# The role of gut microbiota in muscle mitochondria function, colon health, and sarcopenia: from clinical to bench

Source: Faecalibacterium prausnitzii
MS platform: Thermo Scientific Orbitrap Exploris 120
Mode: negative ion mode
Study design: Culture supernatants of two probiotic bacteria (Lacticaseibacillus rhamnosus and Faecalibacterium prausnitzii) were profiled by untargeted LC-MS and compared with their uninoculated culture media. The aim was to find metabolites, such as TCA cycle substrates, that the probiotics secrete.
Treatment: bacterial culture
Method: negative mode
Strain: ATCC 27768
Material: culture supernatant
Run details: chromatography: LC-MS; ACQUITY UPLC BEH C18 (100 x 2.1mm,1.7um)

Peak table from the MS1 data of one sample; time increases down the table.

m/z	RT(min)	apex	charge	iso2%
531.9	3.12	1.6e5	-	-
453.2	3.13	2.5e6	1	-
491.2	3.13	1.2e6	-	-
274.1	3.13	8.8e5	-	-
590.8	3.13	2.0e5	-	-
372.1	3.13	1.6e5	-	-
387.2	3.13	1.4e5	-	-
237.0	3.15	5.4e5	-	-
328.1	3.15	4.6e5	-	-
382.1	3.15	2.2e5	-	-
433.0	3.15	1.9e5	-	-
313.1	3.15	1.3e5	-	-
580.3	3.15	1.3e5	-	-
435.2	3.16	1.3e6	1	-
277.0	3.16	1.0e6	-	-
354.2	3.16	1.0e6	-	-
299.1	3.16	8.9e5	-	-
355.2	3.16	8.7e5	-	-
284.2	3.16	8.6e5	-	-
338.2	3.16	7.5e5	-	-
217.0	3.16	7.0e5	-	-
475.2	3.16	6.4e5	-	-
787.3	3.16	5.4e5	1	21
364.2	3.16	4.8e5	-	-
283.1	3.16	3.2e5	-	-
608.3	3.16	3.2e5	-	-
239.1	3.16	3.1e5	-	-
447.2	3.16	2.8e5	-	-
320.2	3.16	2.6e5	-	-
579.8	3.16	1.8e5	-	-
470.2	3.17	1.8e6	1	-
426.2	3.17	1.6e6	1	-
633.3	3.17	1.5e6	1	-
145.1	3.17	1.3e6	1	-
331.2	3.17	1.1e6	-	-
247.1	3.17	5.1e5	-	-
610.3	3.17	4.8e5	-	-
645.4	3.17	4.1e5	-	-
686.3	3.17	3.6e5	-	-
468.3	3.17	2.7e5	-	-
610.8	3.17	2.5e5	-	-
1160.6	3.17	2.3e5	-	-
444.2	3.17	1.6e5	-	-
642.2	3.17	1.4e5	-	-
187.1	3.18	1.0e6	-	-
241.1	3.18	1.0e6	-	-
544.2	3.18	5.6e5	1	-
503.2	3.18	4.9e5	-	-
191.1	3.18	4.1e5	-	-
112.0	3.18	1.2e5	-	-
1122.6	3.19	2.7e6	1	27
256.1	3.19	2.3e6	-	-
378.2	3.19	2.1e6	-	-
258.1	3.19	1.9e6	1	-
214.1	3.19	1.6e6	-	-
196.1	3.19	1.0e6	-	-
770.3	3.19	1.0e6	1	17
349.2	3.19	1.0e6	1	-
74.7	3.19	9.0e5	-	-
341.2	3.19	8.9e5	-	-
522.3	3.19	7.0e5	-	-
412.2	3.19	6.9e5	-	-
538.8	3.19	6.1e5	-	-
456.2	3.19	5.8e5	-	-
207.1	3.19	5.6e5	-	-
318.1	3.19	3.8e5	-	-
976.5	3.19	3.7e5	-	-
133.1	3.19	3.4e5	-	-
775.3	3.19	2.4e5	-	-
211.1	3.19	1.7e5	-	-
249.1	3.19	1.7e5	-	-
594.3	3.19	1.4e5	-	-
281.2	3.19	1.3e5	-	-
291.1	3.21	2.9e6	1	-
1077.6	3.21	1.3e6	1	18
601.3	3.21	8.3e5	1	9
308.1	3.21	4.7e5	-	-
500.2	3.21	4.7e5	-	-
83.3	3.21	3.6e5	-	-
531.2	3.21	2.9e5	1	-
482.3	3.21	1.8e5	-	-
182.1	3.22	1.7e6	-	-
228.1	3.22	1.6e6	-	-
188.1	3.22	1.5e6	-	-
290.1	3.22	1.5e6	-	-
538.3	3.22	1.0e6	-	-
255.2	3.22	6.6e5	-	-
243.1	3.22	6.4e5	-	-
105.0	3.22	6.1e5	-	-
102.1	3.22	4.6e5	-	-
306.1	3.22	2.8e5	-	-
615.2	3.22	2.6e5	-	-
198.1	3.22	2.3e5	-	-
339.1	3.22	2.1e5	-	-
126.1	3.22	2.0e5	-	-
296.1	3.22	1.6e5	-	-
95.0	3.22	1.2e5	-	-
193.1	3.23	1.6e6	-	-
379.2	3.23	1.4e6	1	-
329.1	3.23	1.3e6	-	-
